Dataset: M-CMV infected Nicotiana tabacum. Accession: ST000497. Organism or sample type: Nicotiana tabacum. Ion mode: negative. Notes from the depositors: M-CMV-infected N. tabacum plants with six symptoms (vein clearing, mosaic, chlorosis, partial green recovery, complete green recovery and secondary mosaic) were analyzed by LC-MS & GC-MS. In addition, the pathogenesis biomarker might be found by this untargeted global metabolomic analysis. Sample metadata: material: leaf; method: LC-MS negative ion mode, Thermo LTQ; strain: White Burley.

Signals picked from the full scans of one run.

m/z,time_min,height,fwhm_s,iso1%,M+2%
498.6,5.20,1.1e3,10,-,-
958.6,5.20,9.7e2,8,-,-
301.3,5.21,5.1e3,4,-,-
467.4,5.21,3.4e3,3,27,-
545.5,5.21,2.8e3,2,41,-
324.5,5.21,2.0e3,12,-,-
739.7,5.21,1.8e3,4,-,-
402.4,5.21,1.7e3,5,-,-
827.7,5.21,1.4e3,10,-,-
308.4,5.21,1.3e3,5,-,-
454.5,5.21,1.3e3,10,-,-
523.4,5.21,1.2e3,6,-,-
768.7,5.21,9.8e2,3,-,-
289.3,5.21,8.3e2,4,-,-
706.6,5.21,6.9e2,5,-,-
193.2,5.22,4.8e3,2,-,-
776.5,5.22,2.9e3,3,-,-
340.6,5.22,2.5e3,8,-,-
818.1,5.22,2.2e3,4,-,-
460.4,5.22,2.0e3,5,-,-
398.4,5.22,1.8e3,5,-,-
581.4,5.22,1.5e3,2,-,-
757.7,5.22,1.3e3,5,-,-
565.3,5.22,1.2e3,8,-,-
707.6,5.22,1.0e3,2,-,-
424.5,5.22,1.0e3,13,-,-
486.5,5.22,1.0e3,8,-,-
618.5,5.22,8.8e2,4,-,-
804.7,5.22,8.6e2,6,-,-
502.5,5.22,7.8e2,5,-,-
649.2,5.22,5.4e3,3,42,-
369.3,5.22,2.8e3,4,-,-
400.5,5.22,2.1e3,9,-,-
511.5,5.22,1.9e3,4,-,-
111.1,5.22,1.8e3,8,-,-
487.4,5.22,1.6e3,8,-,-
773.4,5.22,1.3e3,10,-,-
654.8,5.22,1.1e3,7,-,-
770.6,5.22,1.1e3,5,-,-
549.3,5.22,1.0e3,14,-,-
730.9,5.22,7.7e2,3,-,-
674.7,5.22,6.9e2,4,-,-
223.3,5.23,3.1e3,2,-,-
499.5,5.23,3.1e3,8,-,-
221.4,5.23,3.0e3,2,-,-
473.4,5.23,2.9e3,3,-,-
557.5,5.23,2.2e3,7,-,-
474.5,5.23,1.8e3,4,-,-
451.5,5.23,1.4e3,12,-,-
572.6,5.23,1.3e3,9,-,-
85.1,5.23,1.2e3,25,-,-
487.1,5.23,1.0e3,5,-,-
536.8,5.23,8.9e2,4,-,-
870.8,5.23,8.7e2,5,-,-
422.5,5.23,8.7e2,12,-,-
259.2,5.23,6.6e2,5,-,-
700.4,5.24,4.6e3,2,-,-
657.3,5.24,4.0e3,3,46,-
415.3,5.24,3.9e3,4,-,-
537.3,5.24,3.5e3,2,-,-
723.6,5.24,2.8e3,5,70,-
667.2,5.24,2.7e3,2,-,-
659.3,5.24,2.1e3,4,-,-
721.5,5.24,1.9e3,2,60,-
484.5,5.24,1.4e3,19,-,-
720.6,5.24,1.2e3,5,-,-
816.8,5.24,1.0e3,5,-,-
195.2,5.24,9.4e2,4,-,-
477.5,5.24,9.4e2,8,-,-
639.4,5.24,9.0e2,5,-,-
432.4,5.24,8.8e2,9,-,-
584.7,5.24,6.4e2,2,-,-
643.1,5.25,3.6e3,4,-,-
465.4,5.25,1.7e3,9,-,-
676.6,5.25,1.5e3,5,-,-
735.6,5.25,1.9e3,5,-,-
733.5,5.25,1.6e3,2,56,-
384.7,5.26,2.3e3,5,-,-
843.6,5.26,1.2e3,6,-,-
339.2,5.27,5.0e3,4,-,-
144.3,5.27,3.8e3,4,-,-
529.3,5.27,3.7e3,3,34,-
379.2,5.27,2.4e3,6,-,-
394.2,5.27,1.9e3,9,-,-
737.6,5.27,1.6e3,8,-,-
778.5,5.27,1.3e3,6,-,-
591.1,5.27,1.3e3,5,-,-
940.4,5.27,1.2e3,5,-,-
356.5,5.28,3.3e3,14,-,-
373.7,5.28,2.3e3,3,-,-
855.6,5.28,1.4e3,5,-,-
749.6,5.28,1.3e3,10,-,-
811.6,5.28,1.2e3,2,-,-
666.6,5.28,1.2e3,4,-,-
781.6,5.28,1.0e3,5,-,-
960.5,5.29,3.9e3,2,-,-
358.3,5.29,3.3e3,3,-,-
509.1,5.29,2.4e3,2,-,-
709.1,5.29,2.3e3,5,-,-
362.6,5.29,2.1e3,7,-,-
497.4,5.29,2.1e3,3,-,-
885.3,5.29,1.5e3,5,-,-
848.4,5.29,1.4e3,4,-,-
822.7,5.29,1.3e3,3,-,-
419.5,5.29,1.3e3,4,-,-
787.7,5.29,8.0e2,4,-,-
725.6,5.29,5.0e3,3,-,-
625.5,5.29,3.8e3,5,-,-
940.8,5.29,3.4e3,4,-,-
381.2,5.29,2.9e3,3,-,-
233.3,5.29,2.8e3,3,-,-
598.4,5.29,2.6e3,4,-,-
282.5,5.29,2.5e3,5,-,-
511.2,5.29,2.2e3,4,-,-
160.3,5.29,1.5e3,9,-,-
350.3,5.29,1.3e3,5,-,-
743.6,5.29,1.3e3,7,-,-
494.8,5.29,1.2e3,4,-,-
366.4,5.29,1.2e3,4,-,-
340.3,5.29,9.4e2,3,-,-
250.4,5.30,5.1e3,5,-,-
401.1,5.30,3.5e3,5,-,-
109.0,5.30,3.1e3,167,-,-
511.5,5.30,2.4e3,4,-,-
489.4,5.30,2.1e3,7,-,-
652.5,5.30,1.8e3,5,-,-
911.6,5.30,1.4e3,14,-,-
836.7,5.30,1.2e3,4,-,-
364.4,5.30,9.9e2,3,-,-
698.1,5.31,5.4e3,2,-,-
285.4,5.31,4.2e3,6,-,-
92.0,5.31,4.1e3,6,-,-
680.9,5.31,4.1e3,4,-,-
571.4,5.31,3.7e3,4,-,-
225.2,5.31,2.9e3,11,-,-
740.7,5.31,2.2e3,5,-,-
611.4,5.31,1.7e3,5,-,-
773.2,5.31,1.6e3,3,-,-
286.3,5.31,1.5e3,5,-,-
352.5,5.31,5.1e3,2,-,-
237.4,5.31,4.1e3,2,-,-
353.3,5.31,3.8e3,6,-,-
292.4,5.31,3.6e3,3,-,-
934.9,5.31,3.4e3,3,-,-
673.5,5.31,2.8e3,5,-,-
675.4,5.31,2.7e3,6,-,-
967.4,5.31,2.4e3,6,-,-
923.3,5.31,2.3e3,3,-,-
818.3,5.31,2.2e3,15,-,-
959.0,5.31,2.2e3,3,-,-
393.0,5.31,1.7e3,12,-,-
820.4,5.31,1.5e3,9,-,-
840.6,5.31,1.5e3,6,-,-
583.5,5.31,1.1e3,5,-,-
291.4,5.32,4.2e3,4,-,-
428.3,5.32,2.6e3,2,-,-
949.4,5.32,2.3e3,5,-,-
768.5,5.32,2.0e3,6,-,-
374.2,5.32,1.8e3,3,-,-
569.6,5.32,1.8e3,2,-,-
703.7,5.32,1.6e3,2,-,-
679.5,5.32,1.5e3,2,-,-
963.5,5.32,1.5e3,4,-,-
416.3,5.32,1.4e3,12,-,-
935.5,5.33,5.5e3,10,-,-
106.2,5.33,4.0e3,4,-,-
887.5,5.33,2.7e3,8,-,-
413.2,5.33,2.7e3,8,-,-
305.4,5.33,2.3e3,4,-,-
702.6,5.33,1.9e3,2,-,-
440.5,5.33,1.7e3,11,-,-
899.7,5.33,1.7e3,3,-,-
971.6,5.33,1.4e3,3,-,-
783.5,5.33,1.2e3,6,-,-
463.4,5.33,1.1e3,9,-,-
782.7,5.33,9.9e2,5,-,-
396.3,5.34,4.0e3,3,-,-
444.8,5.34,3.7e3,5,-,-
859.2,5.34,3.0e3,6,-,-
515.5,5.34,2.3e3,8,50,-
207.2,5.34,1.8e3,4,-,-
425.4,5.34,1.5e3,5,-,-
449.4,5.34,1.5e3,3,-,-
501.4,5.34,1.4e3,3,-,-
823.5,5.34,1.4e3,9,-,-
866.6,5.34,1.3e3,6,-,-
895.6,5.34,1.2e3,5,-,-
883.6,5.34,1.1e3,6,-,-
231.2,5.34,8.7e2,3,-,-
873.3,5.34,5.3e3,5,-,-
343.3,5.34,4.6e3,3,-,-
429.3,5.34,3.1e3,4,-,-
514.6,5.34,2.2e3,6,-,-
834.6,5.34,2.1e3,9,-,-
733.4,5.34,2.0e3,7,-,-
744.7,5.34,2.0e3,3,-,-
665.3,5.34,1.9e3,3,-,-
957.5,5.34,1.3e3,3,-,-
668.8,5.35,4.1e3,3,-,-
370.7,5.35,3.4e3,5,-,-
757.6,5.35,3.3e3,4,-,-
137.0,5.35,3.2e3,223,-,-
551.5,5.35,1.5e3,2,-,-
826.6,5.35,1.5e3,3,-,-
797.6,5.35,1.5e3,10,-,-
623.3,5.35,1.4e3,3,-,-
721.0,5.35,1.2e3,5,-,-
647.6,5.36,4.0e3,2,53,-
756.6,5.36,3.7e3,2,-,-
696.7,5.36,3.6e3,2,-,-
851.6,5.36,2.6e3,4,82,-
865.6,5.36,2.6e3,3,-,-
553.5,5.36,2.5e3,6,48,-
620.6,5.36,2.3e3,3,-,-
917.5,5.36,2.1e3,5,65,-
538.5,5.36,1.6e3,5,-,-
911.3,5.36,1.6e3,3,-,-
708.4,5.36,1.5e3,2,-,-
881.6,5.36,1.5e3,5,-,-
563.4,5.36,1.3e3,3,-,-
175.1,5.36,1.2e3,29,-,-
342.5,5.37,4.0e3,3,-,-
681.5,5.37,3.9e3,2,-,-
716.7,5.37,2.4e3,2,-,-
275.3,5.37,2.3e3,1,-,-
881.4,5.37,2.1e3,4,-,-
924.6,5.37,2.0e3,5,-,-
743.5,5.37,1.8e3,3,-,-
662.8,5.37,1.8e3,3,-,-
815.6,5.37,1.8e3,8,-,-
480.4,5.37,1.3e3,5,-,-
565.6,5.37,1.2e3,4,-,-
697.6,5.37,5.6e3,3,-,-
481.5,5.37,5.3e3,2,48,-
663.7,5.37,4.3e3,2,-,-
747.6,5.37,3.4e3,16,-,-
807.8,5.37,2.3e3,2,-,-
567.5,5.37,2.3e3,4,-,-
704.1,5.37,2.1e3,2,-,-
780.6,5.37,1.4e3,6,-,-
900.7,5.37,1.2e3,3,-,-
753.5,5.38,4.8e3,16,-,-
813.6,5.38,2.7e3,7,-,-
730.7,5.38,2.5e3,3,-,-
951.2,5.38,2.2e3,5,-,-
959.4,5.38,2.0e3,13,71,-
287.5,5.38,1.8e3,2,-,-
392.4,5.38,1.7e3,6,-,-
580.6,5.38,1.6e3,6,-,-
523.5,5.38,1.2e3,6,-,-
377.5,5.38,9.9e2,4,-,-
936.5,5.39,4.2e3,14,-,-
843.7,5.39,3.8e3,4,52,-
814.4,5.39,3.3e3,3,-,-
349.4,5.39,3.2e3,3,-,-
338.4,5.39,3.0e3,2,-,-
845.7,5.39,2.5e3,5,-,-
569.7,5.39,2.2e3,2,-,-
732.6,5.39,2.1e3,3,-,-
501.5,5.39,1.8e3,2,-,-
402.3,5.39,1.4e3,2,-,-
755.6,5.39,3.2e3,9,-,-
664.8,5.39,3.1e3,2,57,-
798.7,5.39,2.6e3,5,-,-
885.5,5.39,2.4e3,7,-,-
803.6,5.39,2.2e3,9,-,-
967.1,5.39,1.9e3,3,-,-
679.7,5.39,1.7e3,3,-,-
858.5,5.39,1.5e3,6,-,-
578.8,5.39,1.4e3,4,-,-
922.7,5.39,1.3e3,3,-,-
582.7,5.39,9.0e2,3,-,-
727.6,5.40,5.0e3,4,-,-
351.4,5.40,3.9e3,3,-,-
113.0,5.40,3.4e3,45,-,-
465.5,5.40,1.6e3,2,-,-
453.5,5.40,1.6e3,10,-,-
467.4,5.40,1.3e3,3,-,-
971.1,5.40,9.9e2,4,-,-
741.6,5.41,5.5e3,5,-,-
130.1,5.41,2.1e3,18,-,-
973.0,5.41,1.8e3,3,-,-
885.7,5.41,1.7e3,3,-,-
588.6,5.41,1.3e3,3,-,-
770.6,5.41,5.4e3,3,49,-
773.6,5.41,5.1e3,6,-,-
386.2,5.41,5.0e3,3,-,-
596.6,5.41,4.2e3,3,-,-
529.5,5.41,3.4e3,5,-,-
520.5,5.41,3.3e3,4,-,-
886.7,5.41,2.8e3,8,-,-
376.3,5.41,2.8e3,12,-,-
385.4,5.41,2.6e3,7,-,-
794.7,5.41,1.9e3,4,-,-
362.4,5.41,1.9e3,3,-,-
689.2,5.41,1.7e3,3,-,-
98.0,5.41,1.6e3,12,-,-
983.5,5.41,1.3e3,5,-,-
598.6,5.41,1.3e3,5,-,-
328.5,5.42,5.1e3,4,-,-
994.8,5.42,2.6e3,2,-,-
818.7,5.42,2.1e3,4,-,-
136.2,5.42,1.3e3,3,-,-
801.7,5.42,1.2e3,3,-,-
663.2,5.43,5.0e3,3,-,-
728.6,5.43,3.6e3,5,-,-
422.9,5.43,3.4e3,2,-,-
756.6,5.43,3.4e3,5,-,-
737.7,5.43,2.7e3,4,-,-
363.6,5.43,2.3e3,1,-,-
855.1,5.43,1.9e3,6,-,-
867.4,5.43,1.9e3,10,-,-
788.9,5.43,1.6e3,7,-,-
380.5,5.43,1.3e3,4,-,-
673.6,5.44,3.1e3,9,-,-
512.7,5.44,3.1e3,4,-,-
569.5,5.44,2.9e3,2,-,-
379.5,5.44,2.9e3,3,-,-
624.7,5.44,2.5e3,3,-,-
675.5,5.44,2.0e3,3,-,-
814.8,5.44,1.9e3,10,-,-
153.2,5.44,1.3e3,9,-,-
896.8,5.44,1.3e3,5,-,-
148.1,5.44,1.1e3,3,-,-
633.3,5.44,3.5e3,7,-,-
511.6,5.44,2.6e3,5,-,-
282.6,5.44,2.2e3,6,-,-
944.3,5.44,1.9e3,3,-,-
610.6,5.44,1.0e3,5,-,-
429.5,5.45,2.7e3,4,-,-
632.9,5.45,2.6e3,5,-,-
897.7,5.45,2.5e3,6,-,-
393.0,5.45,2.1e3,3,-,-
848.6,5.45,2.0e3,3,-,-
804.9,5.45,1.6e3,4,-,-
585.5,5.45,1.4e3,3,-,-
469.5,5.45,1.3e3,3,-,-
964.6,5.45,9.0e2,4,-,-
455.4,5.46,4.6e3,2,41,-
172.4,5.46,3.9e3,13,-,-
853.6,5.46,2.7e3,12,-,-
817.1,5.46,2.4e3,2,-,-
443.4,5.46,4.7e3,2,-,-
767.6,5.46,3.8e3,9,-,-
568.7,5.46,1.5e3,9,-,-
451.5,5.46,1.4e3,6,-,-
189.1,5.46,1.4e3,6,-,-
226.2,5.46,1.1e3,3,-,-
556.5,5.47,3.5e3,2,-,-
779.4,5.47,3.4e3,11,-,-
837.5,5.47,3.4e3,6,-,-
826.6,5.47,2.9e3,4,-,-
407.4,5.47,2.8e3,11,-,-
442.8,5.47,2.7e3,4,-,-
812.6,5.47,2.6e3,3,-,-
351.1,5.47,2.5e3,12,-,-
851.6,5.47,2.4e3,4,-,-
663.9,5.47,2.1e3,5,-,-
881.6,5.47,1.9e3,3,-,-
609.0,5.47,1.5e3,2,-,-
116.1,5.47,1.4e3,5,-,-
183.2,5.48,5.6e3,79,-,-
782.9,5.48,5.4e3,4,-,-
848.1,5.48,2.8e3,7,-,-
432.6,5.48,2.3e3,3,-,-
885.0,5.48,2.3e3,3,-,-
648.9,5.48,2.3e3,11,-,-
921.5,5.48,2.0e3,3,-,-
828.7,5.48,1.7e3,4,-,-
983.6,5.48,1.6e3,7,-,-
739.7,5.48,4.9e3,10,-,-
645.1,5.48,3.7e3,3,-,-
859.0,5.48,3.6e3,3,-,-
847.6,5.48,3.2e3,11,-,-
611.3,5.48,2.9e3,3,-,-
654.8,5.48,2.1e3,5,-,-
868.9,5.48,1.4e3,4,-,-
883.6,5.49,3.5e3,3,-,-
723.1,5.49,3.4e3,4,-,-
355.5,5.49,3.4e3,5,-,-
391.5,5.49,3.3e3,4,-,-
796.8,5.49,3.3e3,4,-,-
737.8,5.49,2.6e3,3,-,-
557.6,5.49,2.5e3,6,-,-
856.6,5.49,2.2e3,2,-,-
141.1,5.49,1.6e3,10,-,-
421.4,5.49,1.6e3,4,-,-
950.6,5.49,1.2e3,5,-,-
368.6,5.50,3.8e3,6,-,-
781.5,5.50,3.0e3,11,-,-
724.6,5.50,2.9e3,4,-,-
386.9,5.50,2.8e3,3,-,-
951.5,5.50,2.7e3,6,-,-
827.6,5.50,2.7e3,5,-,-
871.7,5.50,2.4e3,18,-,-
895.6,5.50,2.1e3,5,-,-
370.5,5.51,3.6e3,6,-,-
427.5,5.51,3.0e3,2,-,-
249.3,5.51,2.9e3,6,-,-
393.5,5.51,1.9e3,4,-,-
